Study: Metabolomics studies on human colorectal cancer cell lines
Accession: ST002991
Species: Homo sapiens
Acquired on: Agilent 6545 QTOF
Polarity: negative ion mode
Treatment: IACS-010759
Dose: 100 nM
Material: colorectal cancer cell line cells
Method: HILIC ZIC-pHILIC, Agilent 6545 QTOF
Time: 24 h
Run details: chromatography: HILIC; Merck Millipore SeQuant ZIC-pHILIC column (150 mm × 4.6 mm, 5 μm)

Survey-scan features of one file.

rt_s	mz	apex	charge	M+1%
1188	146.040	2.7e3	-	-
1188	189.031	3.4e3	-	-
1189	267.160	2.4e3	-	-
1190	241.051	2.3e3	-	-
1190	234.923	2.7e3	-	-
1191	156.944	5.2e3	-	-
1192	281.004	2.4e3	-	-
1192	352.097	3.2e3	-	-
1194	257.928	2.3e3	-	-
1195	204.913	7.2e3	-	-
1195	310.876	3.0e3	-	-
1195	189.033	2.3e3	-	-
1196	233.020	3.0e3	-	-
1196	245.917	2.2e3	-	-
1196	234.922	4.2e3	-	-
1196	306.097	2.3e3	-	-
1197	120.053	5.5e3	-	-
1197	244.905	4.1e3	-	-
1197	313.930	3.1e3	-	-
1198	394.997	2.4e3	-	-
1198	435.087	2.3e3	-	-
1198	234.940	2.3e3	-	-
1200	204.930	3.8e3	-	-
1200	366.843	2.9e3	-	-
1201	482.960	6.5e3	-	-
1202	96.990	4.8e3	-	-
1203	326.850	3.8e3	-	-
1204	78.977	3.0e3	-	-
1205	260.879	4.6e3	-	-
1206	588.073	2.7e3	-	-
1206	603.986	2.5e3	-	-
1208	156.944	4.5e3	-	-
1208	156.960	3.0e3	-	-
1211	306.097	2.2e3	-	-
1211	138.942	7.9e3	-	-
1211	394.998	2.3e3	-	-
1213	342.825	5.6e3	-	-
1213	442.017	2.8e3	-	-
1214	382.817	3.1e3	-	-
1214	342.846	2.8e3	-	-
1216	71.024	2.8e3	-	-
1217	71.015	6.2e3	-	-
1217	417.093	3.1e3	-	-
1217	464.763	3.1e3	-	-
1218	78.977	2.8e3	-	-
1218	358.820	2.4e3	-	-
1219	258.940	3.8e3	-	-
1220	338.988	5.9e3	-	-
1220	339.009	2.9e3	-	-
1220	156.959	2.5e3	-	-
1221	398.791	4.0e3	-	-
1221	352.097	3.3e3	-	-
1221	398.814	2.2e3	-	-
1221	174.971	2.8e3	-	-
1223	138.956	4.0e3	-	-
1225	120.053	4.9e3	-	-
1225	247.451	2.2e3	-	-
1227	560.899	3.8e3	-	-
1227	394.998	2.5e3	-	-
1228	276.853	7.1e3	-	-
1232	220.905	5.2e3	-	-
1232	480.736	3.2e3	-	-
1232	220.887	1.1e4	-	-
1232	358.798	6.8e3	-	-
1232	342.846	2.8e3	-	-
1234	173.007	4.1e3	-	-
1236	160.965	9.6e3	-	-
1236	292.827	3.8e3	-	-
1237	352.098	2.7e3	-	-
1237	360.797	2.3e3	-	-
1237	414.790	2.3e3	-	-
1238	162.949	2.2e3	-	-
1238	414.765	3.8e3	-	-
1238	358.821	3.4e3	-	-
1239	236.861	1.1e4	-	-
1240	276.873	4.1e3	-	-
1240	496.710	2.7e3	-	-
1240	72.970	6.2e3	-	-
1240	374.772	3.8e3	-	-
1240	85.041	3.2e3	-	-
1240	174.971	2.7e3	-	-
1242	111.021	3.3e3	-	-
1242	87.009	3.1e3	-	-
1242	85.030	5.6e3	-	-
1242	129.019	5.5e3	-	-
1242	238.859	2.9e3	-	-
1242	129.034	2.7e3	-	-
1243	72.981	3.2e3	-	-
1244	116.973	5.8e3	-	-
1244	398.795	3.5e3	-	-
1244	89.000	2.6e3	-	-
1244	336.817	2.4e3	-	-
1245	111.009	7.7e3	-	-
1245	236.879	5.2e3	-	-
1245	238.978	2.5e3	-	-
1246	560.900	4.1e3	-	-
1246	1047.904	3.6e3	-	-
1247	154.915	6.5e3	-	-
1247	111.022	3.8e3	-	-
1250	231.004	3.0e3	-	-
